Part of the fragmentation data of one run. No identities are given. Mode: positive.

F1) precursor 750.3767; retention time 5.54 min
Vs [>60%] | 253.1653 / 313.1862 / 695.3052
S [25-60%] | 195.1225 / 409.1766 / 635.2828
M [5-25%] | 254.1710 / 365.1472 / 373.2110 / 433.2279 / 455.2139 / 493.2534 / 515.2399 / 575.2581

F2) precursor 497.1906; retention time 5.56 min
Vs [>60%] | 497.1921
S [25-60%] | 261.1170
M [5-25%] | 129.0545 / 149.0623 / 233.0846 / 277.0728
W [<5%] | 105.0376 / 163.0775 / 262.1169 / 285.0750 / 303.0387 / 381.1068 / 495.3420

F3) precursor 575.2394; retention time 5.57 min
Vs [>60%] | 337.1144
S [25-60%] | 261.1172
M [5-25%] | 262.1166 / 338.1174 / 365.1461 / 366.1514
W [<5%] | 335.2287

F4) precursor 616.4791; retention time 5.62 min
Vs [>60%] | 117.0944 / 337.1155 / 409.1734 / 540.0217
S [25-60%] | 175.1390 / 261.1156 / 303.1295 / 379.1269 / 379.1592 / 381.1337 / 558.0270 / 613.3132 / 613.8205 / 614.3146

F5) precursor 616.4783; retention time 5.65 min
Vs [>60%] | 261.1171 / 303.1280 / 337.1148
S [25-60%] | 117.0927 / 149.0648 / 379.1267 / 455.9970 / 477.9998 / 540.0209
M [5-25%] | 175.1341 / 307.1031 / 476.0015 / 558.0276 / 613.3207

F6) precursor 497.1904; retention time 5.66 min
Vs [>60%] | 497.1900
S [25-60%] | 233.0842 / 381.1039
M [5-25%] | 382.1069
W [<5%] | 234.0891 / 261.1160 / 277.0773

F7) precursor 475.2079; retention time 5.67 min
Vs [>60%] | 149.0630
M [5-25%] | 105.0353 / 150.0666 / 163.0790 / 257.1057 / 355.1743 / 361.1355 / 415.1949 / 473.2591
W [<5%] | 473.3180

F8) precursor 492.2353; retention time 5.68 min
Vs [>60%] | 149.0629
S [25-60%] | 233.0834 / 381.1067
M [5-25%] | 105.0354 / 129.0593 / 149.0269 / 150.0664 / 163.0777 / 193.0901 / 277.0720 / 285.0726
W [<5%] | 489.2934 / 490.2870

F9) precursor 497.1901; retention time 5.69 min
Vs [>60%] | 497.1898
M [5-25%] | 129.0538 / 233.0838 / 261.1171 / 277.0757 / 381.1038
W [<5%] | 163.0810 / 234.0887 / 278.0795 / 305.1033 / 375.1509 / 376.1529 / 382.1066 / 409.1409

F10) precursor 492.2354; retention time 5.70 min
Vs [>60%] | 149.0645
S [25-60%] | 105.0344 / 163.0779 / 233.0833
M [5-25%] | 129.0560 / 149.0256 / 150.0659 / 261.1212 / 277.0780 / 285.0750 / 295.1223 / 375.1546 / 381.1072 / 489.3010

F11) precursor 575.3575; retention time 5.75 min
Vs [>60%] | 337.1133
S [25-60%] | 261.1165 / 365.1448
M [5-25%] | 125.0982 / 189.1170 / 227.1325 / 245.1438 / 262.1192 / 335.2247 / 338.1154 / 366.1488 / 369.2389 / 415.2441
W [<5%] | 171.1047

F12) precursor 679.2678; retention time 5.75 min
Vs [>60%] | 365.1444
S [25-60%] | 337.1126
M [5-25%] | 338.1168 / 366.1481

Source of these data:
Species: Homo sapiens
Instrument: maXis
Preparation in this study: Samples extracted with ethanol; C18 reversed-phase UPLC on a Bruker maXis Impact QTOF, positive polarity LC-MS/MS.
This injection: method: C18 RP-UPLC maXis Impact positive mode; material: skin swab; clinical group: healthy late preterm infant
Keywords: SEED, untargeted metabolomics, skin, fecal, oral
